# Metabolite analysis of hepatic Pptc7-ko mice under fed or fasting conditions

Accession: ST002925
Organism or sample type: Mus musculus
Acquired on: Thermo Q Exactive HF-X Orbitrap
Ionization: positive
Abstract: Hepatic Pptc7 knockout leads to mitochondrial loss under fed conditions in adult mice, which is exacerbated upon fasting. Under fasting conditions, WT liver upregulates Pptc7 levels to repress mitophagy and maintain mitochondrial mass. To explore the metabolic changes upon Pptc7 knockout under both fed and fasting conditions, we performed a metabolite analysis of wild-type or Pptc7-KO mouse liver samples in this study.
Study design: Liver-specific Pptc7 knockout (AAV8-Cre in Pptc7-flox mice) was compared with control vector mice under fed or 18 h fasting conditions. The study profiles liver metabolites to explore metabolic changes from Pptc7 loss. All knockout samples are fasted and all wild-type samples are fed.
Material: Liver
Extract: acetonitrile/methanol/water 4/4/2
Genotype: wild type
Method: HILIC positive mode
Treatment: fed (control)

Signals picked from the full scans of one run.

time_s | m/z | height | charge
613 | 681.483 | 2.2e5 | -
613 | 722.139 | 2.2e5 | -
613 | 188.103 | 2.5e6 | 1
613 | 346.222 | 2.4e6 | 1
613 | 161.092 | 1.3e6 | -
613 | 168.033 | 1.2e6 | -
613 | 117.066 | 9.3e5 | -
613 | 596.217 | 8.7e5 | 1
613 | 164.092 | 4.5e5 | -
613 | 160.108 | 3.3e5 | -
613 | 151.054 | 3.0e5 | -
614 | 134.118 | 2.4e6 | 1
614 | 74.097 | 1.2e6 | -
614 | 102.092 | 8.8e5 | -
614 | 81.045 | 7.9e5 | -
614 | 332.038 | 3.6e5 | -
614 | 122.072 | 2.5e5 | -
614 | 141.066 | 2.5e5 | -
614 | 337.108 | 2.4e5 | -
614 | 189.123 | 2.3e5 | -
614 | 105.111 | 7.9e5 | -
614 | 124.087 | 7.4e5 | -
614 | 225.207 | 7.0e5 | 1
614 | 100.087 | 6.7e5 | -
614 | 105.043 | 6.0e5 | -
614 | 129.102 | 3.5e5 | -
614 | 289.176 | 2.7e5 | -
614 | 139.123 | 2.3e5 | -
615 | 663.454 | 2.5e6 | -
615 | 165.051 | 1.1e6 | 1
615 | 222.055 | 6.9e5 | -
615 | 140.002 | 6.0e5 | -
615 | 167.074 | 5.5e5 | -
615 | 922.222 | 4.8e5 | 1
615 | 680.480 | 3.8e5 | -
615 | 542.069 | 3.2e5 | -
615 | 176.128 | 2.3e5 | -
616 | 222.005 | 5.1e5 | -
616 | 852.180 | 3.6e5 | 1
616 | 665.460 | 3.3e5 | -
616 | 281.074 | 3.3e5 | -
616 | 144.982 | 9.7e5 | -
616 | 169.986 | 6.8e5 | -
616 | 105.043 | 6.7e5 | -
616 | 116.107 | 4.9e5 | -
616 | 146.980 | 4.1e5 | -
616 | 146.019 | 4.1e5 | -
616 | 107.090 | 4.0e5 | 1
617 | 196.097 | 1.7e6 | 1
617 | 104.993 | 1.2e6 | -
617 | 120.081 | 2.9e5 | -
618 | 85.029 | 9.0e5 | -
618 | 178.107 | 8.9e5 | -
618 | 120.048 | 3.8e5 | -
618 | 114.055 | 2.9e5 | -
618 | 86.061 | 1.6e6 | -
618 | 147.076 | 1.1e6 | -
618 | 245.150 | 1.1e6 | 1
618 | 372.084 | 9.7e5 | 1
618 | 114.067 | 6.3e5 | -
618 | 792.533 | 3.6e5 | 1
618 | 708.512 | 3.2e5 | -
618 | 460.269 | 2.3e5 | 1
619 | 188.128 | 1.7e6 | 1
619 | 197.090 | 1.1e6 | 1
619 | 247.129 | 1.1e6 | -
619 | 70.066 | 8.2e5 | -
619 | 316.212 | 4.7e5 | 1
619 | 288.290 | 3.5e5 | -
619 | 211.013 | 2.6e5 | -
619 | 97.077 | 2.4e5 | -
620 | 83.061 | 2.8e6 | 1
620 | 688.114 | 2.1e6 | 1
620 | 144.102 | 1.4e6 | 1
620 | 400.133 | 1.0e6 | 1
620 | 157.061 | 7.7e5 | -
620 | 161.092 | 6.2e5 | -
620 | 232.154 | 3.5e5 | -
620 | 164.092 | 3.5e5 | -
620 | 704.082 | 2.3e5 | -
620 | 102.055 | 3.1e6 | 1
620 | 74.061 | 2.0e6 | 1
620 | 378.151 | 9.1e5 | 1
620 | 664.117 | 8.4e5 | 1
620 | 105.074 | 6.4e5 | -
620 | 359.204 | 6.4e5 | -
620 | 246.145 | 5.7e5 | -
620 | 371.113 | 3.9e5 | 1
620 | 710.096 | 3.6e5 | 1
620 | 157.170 | 2.8e5 | -
621 | 257.124 | 9.3e5 | -
621 | 274.274 | 6.1e5 | -
621 | 473.265 | 4.5e5 | -
622 | 123.056 | 2.5e6 | 1
622 | 838.165 | 1.3e6 | 1
622 | 245.074 | 2.7e5 | -
622 | 224.128 | 2.5e5 | -
623 | 255.098 | 2.8e6 | 1
623 | 721.507 | 1.3e6 | 1
623 | 100.087 | 8.9e5 | -
623 | 766.517 | 6.3e5 | 1
623 | 685.436 | 4.4e5 | 1
623 | 234.077 | 2.8e5 | -
623 | 215.070 | 2.3e5 | -
623 | 382.136 | 2.2e5 | -
623 | 138.058 | 2.3e6 | 1
623 | 131.082 | 2.0e6 | -
623 | 752.501 | 1.3e6 | 1
623 | 310.057 | 1.0e6 | -
623 | 367.144 | 9.8e5 | 1
623 | 342.191 | 8.6e5 | 1
623 | 134.019 | 6.8e5 | -
623 | 170.092 | 5.7e5 | -
623 | 120.048 | 5.6e5 | -
623 | 365.106 | 4.6e5 | 1
623 | 312.105 | 3.4e5 | -
623 | 377.122 | 2.7e5 | -
624 | 276.127 | 7.6e5 | 1
625 | 217.118 | 3.6e5 | -
625 | 415.095 | 2.2e5 | -
626 | 74.097 | 1.0e6 | -
626 | 132.449 | 7.3e5 | -
627 | 126.103 | 1.3e6 | 1
627 | 326.108 | 1.5e6 | 1
627 | 348.090 | 5.2e5 | -
627 | 132.451 | 4.1e5 | -
627 | 163.090 | 2.9e5 | -
627 | 824.148 | 2.6e5 | -
628 | 344.089 | 6.2e5 | -
628 | 308.099 | 3.8e5 | -
628 | 131.306 | 3.2e5 | -
628 | 419.144 | 2.5e5 | -
628 | 132.854 | 2.4e5 | -
629 | 136.048 | 1.8e6 | -
629 | 794.523 | 1.1e6 | 1
629 | 290.087 | 9.1e5 | 1
629 | 170.032 | 5.2e5 | -
629 | 194.139 | 4.7e5 | -
629 | 176.041 | 2.7e5 | -
629 | 72.056 | 2.6e5 | -
629 | 190.130 | 2.5e5 | -
629 | 87.079 | 2.4e5 | -
629 | 272.080 | 2.3e5 | -
629 | 115.051 | 2.2e5 | -
629 | 131.705 | 7.1e5 | -
629 | 267.137 | 4.5e5 | -
629 | 118.123 | 4.2e5 | -
629 | 210.054 | 4.1e5 | -
629 | 546.281 | 3.0e5 | 1
630 | 664.457 | 1.2e6 | -
630 | 330.191 | 9.1e5 | 1
630 | 332.207 | 4.0e5 | -
630 | 297.111 | 3.4e5 | -
631 | 104.993 | 1.0e6 | -
631 | 143.082 | 9.3e5 | -
631 | 176.128 | 8.1e5 | -
631 | 186.995 | 2.8e5 | -
631 | 380.112 | 2.6e5 | -
632 | 384.089 | 2.2e6 | 1
632 | 131.082 | 1.5e6 | -
632 | 109.076 | 2.3e5 | -
632 | 217.118 | 6.8e5 | -
632 | 231.145 | 4.5e5 | -
632 | 406.071 | 4.2e5 | -
632 | 90.092 | 4.1e5 | -
632 | 288.203 | 3.1e5 | -
632 | 69.045 | 2.4e5 | -
633 | 88.076 | 2.6e6 | 1
633 | 138.058 | 1.4e6 | -
633 | 126.103 | 1.3e6 | -
633 | 162.112 | 1.2e6 | 1
633 | 148.097 | 1.0e6 | -
633 | 174.113 | 6.0e5 | -
633 | 120.048 | 3.6e5 | -
634 | 212.053 | 1.2e6 | 1
634 | 191.103 | 3.5e5 | -
634 | 190.071 | 2.5e5 | -
634 | 289.119 | 2.4e5 | -
634 | 198.070 | 8.9e5 | -
634 | 215.096 | 7.0e5 | -
634 | 271.140 | 3.0e5 | -
634 | 253.075 | 2.5e5 | -
635 | 479.151 | 3.0e6 | 1
635 | 184.090 | 2.3e6 | 1
635 | 411.163 | 1.6e6 | 1
635 | 246.091 | 1.6e6 | -
635 | 228.098 | 1.4e6 | 1
635 | 283.084 | 1.3e6 | -
635 | 199.101 | 1.2e6 | -
635 | 229.130 | 9.6e5 | -
635 | 361.165 | 9.5e5 | 1
635 | 497.141 | 8.4e5 | 1
635 | 227.114 | 6.9e5 | -
635 | 140.068 | 6.5e5 | -
635 | 517.190 | 6.0e5 | -
635 | 220.106 | 4.6e5 | -
635 | 710.255 | 4.3e5 | 1
635 | 475.180 | 2.7e5 | -
635 | 162.087 | 2.7e5 | -
635 | 199.119 | 2.6e5 | -
635 | 226.119 | 2.3e5 | -
635 | 495.124 | 2.3e5 | -
635 | 100.087 | 1.4e6 | -
635 | 112.023 | 9.2e5 | -
635 | 243.091 | 7.3e5 | -
635 | 320.091 | 6.1e5 | -
635 | 686.258 | 5.8e5 | 1
635 | 259.086 | 5.7e5 | -
635 | 206.085 | 5.6e5 | 2
635 | 832.115 | 5.1e5 | 1
635 | 228.080 | 5.0e5 | -
635 | 168.113 | 4.8e5 | -
635 | 688.274 | 4.7e5 | -
635 | 473.164 | 4.0e5 | -
635 | 201.117 | 3.3e5 | -
635 | 234.077 | 3.0e5 | -
635 | 255.084 | 3.0e5 | -
635 | 490.190 | 2.8e5 | -
635 | 297.144 | 2.8e5 | -
635 | 157.097 | 2.7e5 | -
635 | 200.085 | 2.6e5 | -
635 | 426.174 | 2.4e5 | -
636 | 231.093 | 1.4e6 | -
636 | 381.137 | 9.7e5 | -
636 | 233.113 | 8.4e5 | -
636 | 305.128 | 8.3e5 | -
636 | 341.171 | 5.5e5 | -
636 | 159.076 | 5.1e5 | -
636 | 541.206 | 4.6e5 | -
637 | 347.149 | 1.7e6 | 1
637 | 127.033 | 1.4e6 | 1
637 | 303.112 | 1.2e6 | 1
637 | 379.122 | 1.2e6 | 1
637 | 245.084 | 9.6e5 | -
637 | 154.134 | 9.6e5 | -
637 | 301.096 | 9.0e5 | -
637 | 349.100 | 8.7e5 | 1
637 | 789.168 | 7.2e5 | -
637 | 274.111 | 6.7e5 | -
637 | 291.099 | 5.6e5 | -
637 | 230.322 | 5.4e5 | -
637 | 277.097 | 5.2e5 | -
637 | 360.202 | 4.4e5 | -
637 | 229.867 | 4.3e5 | -
637 | 406.121 | 4.3e5 | -
637 | 420.107 | 3.6e5 | -
637 | 232.118 | 3.3e5 | -
637 | 95.061 | 2.8e5 | -
637 | 273.137 | 2.6e5 | -
637 | 478.142 | 2.5e5 | -
637 | 322.186 | 2.4e5 | -
637 | 200.103 | 2.3e5 | -
637 | 378.116 | 2.3e5 | -
637 | 101.035 | 3.1e5 | -
637 | 328.090 | 3.1e5 | -
637 | 212.103 | 2.9e5 | -
637 | 100.076 | 2.7e5 | -
637 | 604.043 | 2.5e5 | -
637 | 345.188 | 2.5e5 | -
637 | 192.123 | 2.2e5 | -
637 | 185.098 | 2.2e5 | -
638 | 269.116 | 2.5e6 | 1
638 | 582.061 | 1.8e6 | 1
638 | 111.031 | 1.8e6 | -
638 | 151.054 | 8.7e5 | -
638 | 111.027 | 6.5e5 | -
638 | 119.058 | 5.3e5 | -
638 | 111.092 | 3.6e5 | -
638 | 111.024 | 3.2e5 | -
638 | 849.206 | 2.6e5 | -
638 | 401.214 | 2.6e5 | -
638 | 275.135 | 2.6e5 | -
638 | 246.145 | 2.4e5 | -
638 | 78.056 | 2.4e5 | -
638 | 376.154 | 2.3e5 | -
638 | 136.062 | 2.1e6 | 1
638 | 212.095 | 1.0e6 | -
638 | 188.004 | 9.6e5 | -
638 | 174.087 | 7.9e5 | -
638 | 161.092 | 7.2e5 | -
638 | 348.070 | 4.3e5 | -
638 | 772.473 | 3.6e5 | 1
638 | 180.123 | 2.7e5 | -
638 | 130.098 | 2.5e5 | -
638 | 114.092 | 2.4e5 | -
639 | 349.118 | 2.3e6 | 1
639 | 344.091 | 1.7e6 | 1
639 | 717.108 | 1.4e6 | -
639 | 132.066 | 1.0e6 | -
639 | 227.103 | 9.0e5 | -
639 | 182.085 | 8.5e5 | -
639 | 318.166 | 6.8e5 | -
639 | 247.094 | 6.6e5 | -
639 | 157.061 | 6.4e5 | -
639 | 291.119 | 5.0e5 | -
639 | 164.092 | 4.8e5 | -
639 | 266.123 | 4.2e5 | -
639 | 708.511 | 4.2e5 | 1
639 | 433.175 | 4.2e5 | -
639 | 215.103 | 4.0e5 | -
639 | 288.253 | 4.0e5 | 1
639 | 897.216 | 3.5e5 | -
639 | 115.050 | 3.0e5 | -
639 | 175.108 | 2.7e5 | -
639 | 460.269 | 2.6e5 | -
639 | 318.191 | 2.6e5 | -
639 | 368.112 | 2.5e5 | -
639 | 652.053 | 2.4e5 | -
639 | 273.108 | 2.3e5 | -
640 | 630.071 | 1.8e6 | 1
640 | 405.009 | 1.3e6 | -
640 | 168.065 | 7.4e5 | -
640 | 422.036 | 7.2e5 | -
640 | 126.055 | 5.7e5 | -
640 | 867.163 | 4.6e5 | -
640 | 315.130 | 3.9e5 | -
640 | 130.159 | 3.5e5 | -
640 | 625.115 | 2.3e5 | -
640 | 98.061 | 2.2e5 | -
640 | 144.066 | 1.4e6 | -
640 | 96.045 | 4.6e5 | -
640 | 535.164 | 3.7e5 | -
640 | 247.166 | 3.1e5 | -
640 | 148.060 | 2.4e5 | -
641 | 937.155 | 5.9e5 | -
641 | 190.126 | 5.2e5 | -
641 | 470.144 | 1.5e6 | 1
641 | 754.158 | 8.6e5 | -
641 | 386.069 | 5.7e5 | -
641 | 712.093 | 3.3e5 | -
641 | 203.139 | 3.0e5 | -
641 | 340.081 | 2.5e5 | -
641 | 322.070 | 2.3e5 | -
642 | 162.022 | 1.6e6 | -
642 | 100.022 | 1.1e6 | -
642 | 306.075 | 8.4e5 | -
642 | 177.033 | 6.4e5 | -
642 | 77.021 | 3.5e5 | -
642 | 166.053 | 3.3e5 | -
642 | 233.059 | 2.6e6 | 1
642 | 309.418 | 1.1e6 | -
642 | 306.772 | 1.1e6 | -
642 | 146.641 | 9.6e5 | -
642 | 76.022 | 9.4e5 | -
642 | 147.514 | 9.1e5 | -
642 | 245.059 | 6.1e5 | -
642 | 130.414 | 4.0e5 | -
642 | 308.450 | 3.4e5 | -
642 | 129.688 | 3.4e5 | -
642 | 142.032 | 3.1e5 | -
642 | 116.017 | 2.4e5 | -
643 | 307.738 | 1.7e6 | -
643 | 291.064 | 6.0e5 | -
643 | 780.552 | 5.7e5 | -
643 | 828.550 | 5.1e5 | -
643 | 290.080 | 4.0e5 | -
643 | 85.029 | 2.9e5 | -
644 | 308.440 | 1.5e6 | -
644 | 102.055 | 1.4e6 | -
644 | 613.160 | 1.1e6 | 1
644 | 796.524 | 3.2e5 | -
644 | 782.565 | 2.9e5 | -
644 | 804.550 | 2.7e5 | 1
644 | 76.021 | 2.6e5 | -
644 | 808.581 | 2.2e5 | -
644 | 637.158 | 1.1e6 | 1
644 | 131.047 | 8.6e5 | -
644 | 653.122 | 5.8e5 | -
644 | 225.054 | 3.8e5 | -
644 | 80.050 | 3.7e5 | -
645 | 346.047 | 1.4e6 | 1
645 | 809.522 | 1.0e6 | 1
645 | 218.139 | 9.1e5 | -
645 | 781.554 | 3.6e5 | -
645 | 561.281 | 3.0e5 | -
646 | 146.963 | 6.9e5 | -
646 | 357.165 | 6.7e5 | -
646 | 659.139 | 6.0e5 | -
646 | 161.092 | 4.3e5 | -
646 | 790.105 | 3.5e5 | -
646 | 169.058 | 1.4e6 | -
646 | 275.160 | 1.2e6 | 1
646 | 104.071 | 6.9e5 | -
646 | 197.103 | 4.4e5 | -
646 | 352.055 | 3.5e5 | -
647 | 190.119 | 2.6e6 | 1
647 | 189.087 | 1.7e6 | 1
647 | 205.082 | 7.7e5 | -
647 | 269.149 | 6.1e5 | -
647 | 173.092 | 5.1e5 | -
647 | 791.511 | 3.3e5 | 1
647 | 255.064 | 2.7e5 | -
647 | 88.076 | 1.8e6 | -
647 | 133.074 | 8.3e5 | -
647 | 241.049 | 4.1e5 | -
647 | 140.068 | 3.3e5 | -
647 | 191.040 | 2.7e5 | -
647 | 708.511 | 2.7e5 | -
647 | 212.100 | 2.3e5 | -
647 | 794.522 | 2.3e5 | -
